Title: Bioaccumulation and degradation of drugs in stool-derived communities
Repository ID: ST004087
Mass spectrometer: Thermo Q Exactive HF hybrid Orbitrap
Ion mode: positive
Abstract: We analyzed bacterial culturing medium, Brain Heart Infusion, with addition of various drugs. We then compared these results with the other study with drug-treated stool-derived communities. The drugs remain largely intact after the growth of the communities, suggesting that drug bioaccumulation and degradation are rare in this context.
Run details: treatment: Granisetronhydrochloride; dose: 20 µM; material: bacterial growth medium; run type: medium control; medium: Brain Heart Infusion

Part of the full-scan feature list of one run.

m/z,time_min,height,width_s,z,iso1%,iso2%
240.0974,2.90,4.1e5,3,-,-,-
444.2092,2.90,4.0e5,2,-,-,-
401.1779,2.90,3.8e5,2,-,-,-
263.6348,2.90,3.7e5,4,-,-,-
310.1763,2.91,3.6e6,2,1,18,-
328.1063,2.91,3.6e6,2,1,11,-
178.0710,2.91,3.2e6,3,-,-,-
646.6617,2.91,3.2e6,2,3,112,-
259.1401,2.91,3.1e6,4,1,10,-
405.7112,2.91,1.3e6,2,2,35,-
192.0867,2.91,1.2e6,2,-,-,-
208.0817,2.91,1.1e6,2,-,-,-
523.2250,2.91,6.8e5,2,-,-,-
222.0972,2.91,6.6e5,2,-,-,-
304.6518,2.91,6.5e5,3,-,-,-
350.1558,2.91,4.4e5,2,-,-,-
132.0656,2.91,4.0e5,2,-,-,-
157.1085,2.92,4.7e6,2,2,16,-
235.0926,2.92,4.6e6,2,1,12,-
295.1137,2.92,3.9e6,2,-,-,-
282.1184,2.92,3.6e6,2,-,-,-
324.0593,2.92,3.2e6,2,1,12,-
204.0980,2.92,2.5e6,3,-,-,-
133.5843,2.92,2.3e6,2,-,-,-
250.0923,2.92,2.2e6,2,-,-,-
220.0816,2.92,2.1e6,2,-,-,-
274.1035,2.92,1.4e6,3,-,-,-
561.2515,2.92,1.4e6,2,-,-,-
259.0926,2.92,1.3e6,2,-,-,-
408.2096,2.92,1.3e6,2,-,-,-
112.0508,2.92,1.1e6,2,-,-,-
292.1027,2.92,9.1e5,2,-,-,-
411.1614,2.92,8.1e5,2,-,-,-
378.1509,2.92,7.3e5,2,-,-,-
556.2980,2.92,7.1e5,3,2,72,-
279.1188,2.92,6.8e5,2,-,-,-
324.1842,2.92,6.1e5,2,-,-,-
546.2878,2.92,5.9e5,2,-,-,-
392.1661,2.92,5.6e5,2,-,-,-
401.7263,2.92,5.0e5,2,-,-,-
302.1348,2.92,5.0e5,2,-,-,-
171.1128,2.92,4.8e5,2,-,-,-
388.1829,2.92,4.7e5,2,-,-,-
336.6914,2.92,4.7e5,2,-,-,-
886.4157,2.92,4.6e5,2,-,-,-
317.1457,2.92,4.4e5,3,-,-,-
449.1881,2.92,3.9e5,3,-,-,-
305.1455,2.92,3.5e6,2,-,-,-
262.1035,2.92,2.2e6,2,-,-,-
161.1285,2.92,2.1e6,3,-,-,-
231.0978,2.92,1.2e6,4,-,-,-
309.1293,2.92,1.2e6,2,-,-,-
238.0922,2.92,1.2e6,2,-,-,-
344.2003,2.92,9.1e5,2,-,-,-
249.1453,2.92,8.5e5,2,-,-,-
253.0854,2.92,8.0e5,2,-,-,-
590.2992,2.92,7.2e5,3,2,77,-
323.6653,2.92,6.8e5,2,2,56,-
389.2151,2.92,6.8e5,6,-,-,-
264.1191,2.92,6.5e5,2,-,-,-
347.1562,2.92,6.2e5,7,-,-,-
265.1947,2.92,5.8e5,4,-,-,-
353.1558,2.92,5.1e5,2,-,-,-
172.1079,2.92,4.7e5,2,-,-,-
700.3261,2.92,4.1e5,2,-,-,-
414.1275,2.92,4.0e5,2,-,-,-
276.1191,2.93,4.7e6,2,1,9,-
143.1054,2.93,4.1e6,2,-,-,-
253.1296,2.93,3.8e6,2,1,14,-
303.2027,2.93,3.4e6,3,1,14,-
136.5896,2.93,3.3e6,2,-,-,-
285.2034,2.93,2.5e6,2,-,-,-
646.3233,2.93,1.8e6,2,-,-,-
361.2081,2.93,1.3e6,2,-,-,-
436.2403,2.93,1.2e6,2,-,-,-
152.0566,2.93,8.1e5,2,-,-,-
435.1724,2.93,7.9e5,2,-,-,-
380.2032,2.93,6.9e5,2,-,-,-
389.1667,2.93,5.6e5,2,-,-,-
143.6075,2.93,5.5e5,2,-,-,-
666.6630,2.93,5.1e5,2,3,134,-
395.2039,2.93,4.8e5,4,-,-,-
313.6764,2.93,4.4e5,2,-,-,-
272.1717,2.94,4.9e6,4,1,11,-
476.1990,2.94,4.7e6,2,1,21,-
364.0654,2.94,4.7e6,2,-,-,-
446.2605,2.94,4.2e6,2,1,19,-
234.1085,2.94,4.1e6,4,-,-,-
375.2238,2.94,4.0e6,4,1,16,-
157.0743,2.94,3.6e6,2,-,-,-
260.1969,2.94,1.7e6,2,-,-,-
589.3093,2.94,1.7e6,2,2,53,-
361.2196,2.94,1.5e6,3,-,-,-
83.0608,2.94,1.2e6,2,-,-,-
251.1917,2.94,1.2e6,3,-,-,-
695.6728,2.94,1.1e6,2,3,105,-
404.2505,2.94,1.1e6,2,-,-,-
95.0607,2.94,1.0e6,2,-,-,-
440.2385,2.94,1.0e6,3,-,-,-
221.0768,2.94,9.9e5,2,-,-,-
408.2340,2.94,9.7e5,5,-,-,-
400.7190,2.94,8.7e5,2,-,-,-
93.0451,2.94,8.4e5,3,-,-,-
481.1600,2.94,7.7e5,2,-,-,-
334.1803,2.94,6.8e5,2,-,-,-
342.1775,2.94,5.9e5,2,-,-,-
195.1233,2.94,5.3e5,2,-,-,-
517.2972,2.94,4.4e5,3,-,-,-
432.2583,2.94,4.1e5,3,-,-,-
130.0972,2.94,3.0e6,2,-,-,-
260.1716,2.94,1.5e6,2,-,-,-
261.1193,2.94,1.1e6,2,-,-,-
193.0817,2.94,1.1e6,2,-,-,-
414.2461,2.94,9.6e5,4,-,-,-
82.0533,2.94,7.2e5,2,-,-,-
265.2388,2.94,6.8e5,4,-,-,-
272.1896,2.94,6.8e5,2,-,-,-
533.2931,2.94,5.4e5,2,-,-,-
158.0924,2.95,3.6e6,2,-,-,-
675.2835,2.95,1.9e6,2,-,-,-
252.1343,2.95,1.5e6,2,-,-,-
675.3308,2.95,1.5e6,2,-,-,-
400.2303,2.95,1.4e6,3,-,-,-
290.2074,2.95,9.4e5,3,-,-,-
574.8059,2.95,9.4e5,4,-,-,-
174.4717,2.95,7.5e5,2,-,-,-
388.2305,2.95,7.1e5,5,-,-,-
421.1868,2.95,5.7e5,2,-,-,-
597.8085,2.95,4.7e5,4,-,-,-
457.2768,2.96,2.6e6,3,-,-,-
257.1972,2.96,2.1e6,3,-,-,-
315.2027,2.96,1.2e6,4,-,-,-
582.3018,2.96,1.2e6,4,2,68,-
315.7129,2.96,8.0e5,3,-,-,-
258.1868,2.96,7.5e5,4,-,-,-
427.2301,2.96,7.2e5,4,-,-,-
329.1936,2.96,5.0e5,4,-,-,-
322.7083,2.96,1.4e6,2,-,-,-
336.1401,2.96,1.4e6,4,-,-,-
174.1349,2.96,1.2e6,2,-,-,-
438.7362,2.96,1.0e6,3,-,-,-
113.0711,2.96,6.3e5,4,-,-,-
475.2877,2.96,5.7e5,4,-,-,-
98.0604,2.96,4.1e5,3,-,-,-
247.6579,2.97,3.6e6,2,-,-,-
293.2183,2.97,3.5e6,2,-,-,-
372.2241,2.97,3.3e6,2,-,-,-
263.0873,2.97,3.1e6,2,-,-,-
138.1365,2.97,2.9e6,2,-,-,-
317.1931,2.97,2.5e6,2,-,-,-
360.2239,2.97,2.0e6,4,-,-,-
577.2463,2.97,1.9e6,3,1,49,-
147.6136,2.97,1.9e6,2,-,-,-
146.6143,2.97,1.8e6,1,-,-,-
101.1076,2.97,1.8e6,2,-,-,-
112.0758,2.97,1.8e6,2,-,-,-
669.3515,2.97,1.4e6,2,2,77,-
191.0662,2.97,1.2e6,2,-,-,-
131.0834,2.97,1.2e6,2,-,-,-
92.1313,2.97,1.1e6,2,-,-,-
102.0916,2.97,9.9e5,2,-,-,-
611.3040,2.97,9.1e5,3,-,-,-
146.1289,2.97,8.7e5,2,-,-,-
220.0926,2.97,8.6e5,2,-,-,-
275.1790,2.97,8.5e5,3,-,-,-
301.1872,2.97,8.4e5,2,-,-,-
735.3725,2.97,5.8e5,3,-,-,-
371.6627,2.97,5.5e5,2,-,-,-
257.2335,2.98,4.6e6,2,1,14,-
490.2143,2.98,4.1e6,2,1,24,-
430.2410,2.98,4.0e6,2,1,35,24
289.1869,2.98,3.8e6,2,-,-,-
494.3086,2.98,3.5e6,2,1,27,-
396.2367,2.98,3.5e6,2,2,57,-
213.0982,2.98,3.4e6,4,-,-,-
70.0657,2.98,1.9e6,4,-,-,-
313.1869,2.98,1.7e6,2,-,-,-
257.1789,2.98,1.2e6,3,-,-,-
347.2040,2.98,1.1e6,3,-,-,-
112.0871,2.98,1.1e6,3,-,-,-
390.2344,2.98,9.4e5,3,-,-,-
431.2612,2.98,8.2e5,2,-,-,-
169.0949,2.98,8.1e5,2,-,-,-
82.0655,2.98,7.9e5,3,-,-,-
416.2502,2.98,7.2e5,2,-,-,-
120.6073,2.98,4.8e5,2,-,-,-
434.2604,2.98,3.7e5,4,-,-,-
391.2008,2.98,1.9e6,2,-,-,-
231.6227,2.98,1.6e6,2,-,-,-
533.2745,2.98,1.3e6,2,-,-,-
411.2168,2.98,9.7e5,2,-,-,-
201.1233,2.98,6.6e5,2,-,-,-
402.2342,2.98,6.4e5,2,-,-,-
425.2622,2.98,6.2e5,2,-,-,-
477.7512,2.98,5.9e5,2,-,-,-
321.1405,2.99,2.9e6,2,-,-,-
391.1459,2.99,2.2e6,2,-,-,-
257.1245,2.99,2.1e6,4,-,-,-
522.7642,2.99,1.5e6,2,2,73,-
285.1193,2.99,1.5e6,3,-,-,-
657.3276,2.99,1.2e6,2,2,96,-
260.0530,2.99,1.0e6,2,-,-,-
558.3248,2.99,1.0e6,2,-,-,-
493.1777,2.99,8.6e5,3,-,-,-
478.2523,2.99,6.2e5,3,-,-,-
64.0326,2.99,5.6e5,2,-,-,-
80.0499,2.99,4.7e5,6,-,-,-
384.2062,2.99,3.8e5,2,-,-,-
111.0555,2.99,3.7e5,4,-,-,-
319.1976,3.00,2.2e6,3,-,-,-
262.1033,3.00,1.7e6,3,-,-,-
219.1340,3.00,1.6e6,2,-,-,-
314.1460,3.00,9.8e5,3,-,-,-
695.3417,3.00,7.6e5,3,2,93,-
249.0718,3.00,7.4e5,2,-,-,-
534.2518,3.00,7.3e5,3,-,-,-
267.1565,3.00,6.7e5,2,-,-,-
458.2372,3.00,5.5e5,3,-,-,-
588.2927,3.00,3.8e5,2,-,-,-
347.1927,3.00,3.5e6,3,1,11,-
319.1612,3.00,2.1e6,3,-,-,-
318.1297,3.00,1.7e6,3,-,-,-
375.1988,3.00,1.5e6,3,-,-,-
222.6557,3.00,1.4e6,3,-,-,-
416.2253,3.00,1.2e6,2,-,-,-
416.2979,3.00,1.2e6,5,-,-,-
221.0768,3.00,1.1e6,2,-,-,-
578.7960,3.00,1.0e6,3,2,73,-
233.1245,3.00,1.0e6,3,-,-,-
230.1681,3.00,9.3e5,2,-,-,-
662.3178,3.00,7.6e5,3,-,-,-
226.0823,3.00,7.3e5,3,-,-,-
418.2293,3.00,6.1e5,2,-,-,-
225.6447,3.00,5.9e5,3,-,-,-
406.1574,3.00,5.8e5,3,-,-,-
376.1462,3.00,5.5e5,3,-,-,-
340.1979,3.00,4.4e5,5,-,-,-
436.7270,3.00,3.7e5,2,-,-,-
127.0867,3.00,3.5e5,6,-,-,-
208.6527,3.01,3.3e6,3,2,16,-
266.1787,3.01,3.0e6,2,-,-,-
251.1665,3.01,2.2e6,3,2,21,-
333.1882,3.01,2.1e6,3,-,-,-
388.2919,3.01,1.6e6,4,1,22,-
194.6496,3.01,1.6e6,4,-,-,-
294.1481,3.01,1.6e6,2,-,-,-
662.8229,3.01,1.3e6,4,2,72,-
473.2723,3.01,1.2e6,3,-,-,-
489.2664,3.01,9.6e5,3,1,33,-
244.1714,3.01,9.1e5,3,-,-,-
322.1542,3.01,7.7e5,2,-,-,-
349.2064,3.01,7.2e5,2,-,-,-
279.6773,3.01,6.8e5,3,-,-,-
287.2441,3.01,6.7e5,3,-,-,-
323.2001,3.01,4.8e5,3,-,-,-
459.3288,3.01,4.4e5,2,-,-,-
256.6449,3.01,4.4e5,3,-,-,-
405.7456,3.01,4.4e5,2,-,-,-
342.1409,3.01,3.9e5,2,-,-,-
377.1304,3.02,4.0e6,3,1,17,-
270.1197,3.02,3.0e6,3,1,12,-
338.5129,3.02,2.0e6,3,3,55,-
649.8194,3.02,1.9e6,3,2,51,-
361.1830,3.02,1.7e6,3,-,-,-
467.7408,3.02,1.3e6,2,2,53,-
346.2085,3.02,1.2e6,4,-,-,-
277.1506,3.02,1.1e6,3,-,-,-
215.6479,3.02,1.1e6,3,-,-,-
163.1077,3.02,1.1e6,3,-,-,-
523.7528,3.02,9.1e5,3,2,81,-
409.7348,3.02,8.5e5,3,2,36,-
654.3579,3.02,8.2e5,3,-,-,-
473.3450,3.02,7.8e5,2,1,24,-
405.2098,3.02,7.6e5,2,1,43,-
374.2148,3.02,6.9e5,5,-,-,-
429.2457,3.02,5.4e5,3,-,-,-
525.3149,3.02,5.2e5,3,-,-,-
448.2394,3.02,5.1e5,3,-,-,-
434.2375,3.02,5.0e5,2,-,-,-
803.3779,3.02,4.6e5,2,-,-,-
418.2045,3.02,4.4e5,4,-,-,-
327.2208,3.02,3.6e5,3,-,-,-
271.1038,3.02,1.1e6,3,-,-,-
377.2031,3.02,9.1e5,3,-,-,-
237.1758,3.02,7.5e5,3,-,-,-
360.1987,3.02,7.3e5,5,-,-,-
244.1240,3.02,6.7e5,2,2,29,-
287.6726,3.02,5.9e5,2,-,-,-
363.1988,3.02,5.6e5,2,-,-,-
414.7179,3.02,5.4e5,4,-,-,-
298.6855,3.02,4.8e5,2,-,-,-
459.2563,3.02,3.6e5,3,-,-,-
591.2939,3.03,4.6e6,2,2,55,-
387.7125,3.03,2.5e6,2,2,39,-
199.1315,3.03,2.1e6,2,2,24,-
201.6449,3.03,1.6e6,3,-,-,-
325.1475,3.03,1.5e6,2,2,32,-
205.1184,3.03,1.5e6,3,-,-,-
404.2270,3.03,1.5e6,2,2,37,-
551.2311,3.03,1.2e6,2,-,-,-
213.2074,3.03,1.1e6,4,-,-,-
526.7729,3.03,9.5e5,2,2,73,-
273.1733,3.03,7.0e5,3,-,-,-
287.1771,3.03,6.8e5,2,2,51,-
272.6821,3.03,6.3e5,3,-,-,-
315.6880,3.03,6.3e5,2,-,-,-
618.3088,3.03,6.2e5,2,-,-,-
489.1148,3.03,5.9e5,2,-,-,-
294.6892,3.03,5.2e5,3,-,-,-
292.1633,3.03,4.6e5,2,-,-,-
321.2082,3.03,4.4e5,2,-,-,-
238.1551,3.03,4.4e5,3,-,-,-
408.2091,3.03,4.1e5,5,-,-,-
373.6826,3.03,3.9e5,2,-,-,-
286.6847,3.03,3.9e5,2,-,-,-
512.2471,3.03,3.8e5,2,-,-,-
278.6817,3.03,3.7e5,2,-,-,-
434.2233,3.03,3.6e5,2,-,-,-
290.1459,3.04,3.7e6,2,-,-,-
289.1619,3.04,3.6e6,3,1,12,26
335.1925,3.04,1.6e6,2,1,17,-
374.2762,3.04,1.4e6,3,1,23,-
295.1501,3.04,1.4e6,4,1,17,-
332.1930,3.04,1.1e6,3,-,-,-
376.2191,3.04,1.1e6,4,-,-,-
237.1634,3.04,9.6e5,4,2,27,-
432.2200,3.04,9.3e5,2,-,-,-
391.1932,3.04,8.9e5,2,-,-,-
402.2825,3.04,7.8e5,3,-,-,-
252.1692,3.04,6.8e5,4,-,-,-
383.2401,3.04,6.5e5,4,-,-,-
319.1725,3.04,6.2e5,2,-,-,-
414.2168,3.04,6.1e5,4,-,-,-
366.2124,3.04,5.9e5,2,-,-,-
258.6788,3.04,5.4e5,3,-,-,-
307.2053,3.04,4.8e5,2,-,-,-
445.3135,3.04,4.5e5,4,-,-,-
390.2100,3.04,4.0e5,3,-,-,-
718.8659,3.04,4.0e5,2,2,74,-
301.6847,3.04,3.8e5,6,-,-,-
404.2140,3.05,4.1e6,3,1,15,-
517.3347,3.05,3.5e6,3,1,27,-
518.2653,3.05,2.2e6,3,2,59,-
362.2034,3.05,1.9e6,3,-,-,-
146.1652,3.05,1.8e6,3,-,-,-
266.1660,3.05,1.8e6,3,2,21,-
363.1875,3.05,1.4e6,3,1,17,-
187.6417,3.05,1.3e6,3,2,16,-
380.2028,3.05,1.2e6,3,-,-,-
252.1626,3.05,8.0e5,4,2,32,-
623.2154,3.05,6.2e5,2,-,-,-
419.2136,3.05,4.7e5,2,2,46,-
309.6947,3.05,4.6e5,2,-,-,-
476.7111,3.05,4.5e5,2,2,51,-
390.1984,3.05,1.6e6,2,-,-,-
551.1947,3.05,5.7e5,2,-,-,-
410.2134,3.05,5.4e5,3,-,-,-
265.6742,3.05,5.2e5,4,-,-,-
294.6764,3.05,5.0e5,3,-,-,-
475.3239,3.05,3.5e5,2,-,-,-
349.1720,3.06,2.4e6,2,-,-,-
259.6273,3.06,1.5e6,3,2,20,-
173.1341,3.06,1.0e6,2,2,17,-
377.1667,3.06,7.5e5,2,-,-,-
238.1656,3.06,7.3e5,3,-,-,-
391.1816,3.06,7.1e5,3,-,-,-
518.2464,3.06,5.9e5,2,-,-,-
515.2629,3.06,5.0e5,3,2,50,-
389.2144,3.06,4.7e5,3,-,-,-
401.2629,3.06,4.3e5,3,2,41,-
587.8027,3.06,4.2e5,2,-,-,-
631.3675,3.06,4.2e5,2,1,39,-
236.1556,3.06,3.8e5,2,-,-,-
343.8447,3.06,3.7e5,3,3,50,-
491.7880,3.07,2.3e6,3,2,50,-
328.1941,3.07,8.4e5,2,3,50,-
300.1973,3.07,6.9e5,3,2,30,-
401.8955,3.07,5.1e5,2,-,-,-
420.7144,3.07,7.1e5,3,2,36,-
200.6371,3.07,6.3e5,3,-,-,-
156.5926,3.07,5.5e5,3,-,-,-
484.7804,3.07,4.1e5,3,2,57,-
151.0353,3.08,1.3e6,3,1,10,13
380.2169,3.08,9.4e5,3,2,41,-
142.5896,3.08,6.6e5,3,-,-,-
201.6324,3.08,3.9e5,3,-,-,-
187.6291,3.09,7.7e5,3,-,-,-
173.6262,3.09,4.5e5,3,-,-,-
352.1175,3.10,9.9e5,2,1,13,-
152.1107,3.10,9.0e5,3,2,13,-
477.7722,3.10,5.3e5,3,-,-,-
261.0371,3.10,4.4e5,2,-,-,-
202.6345,3.10,4.1e5,3,-,-,-
143.5974,3.10,3.6e5,3,-,-,-
90.0553,3.10,3.1e6,6,-,-,-
166.1138,3.10,1.4e6,3,2,10,-
346.2451,3.10,6.3e5,3,1,16,-
312.1780,3.10,5.2e5,5,-,-,-
216.6319,3.10,3.9e5,3,-,-,-
275.2080,3.11,3.5e6,3,1,14,-
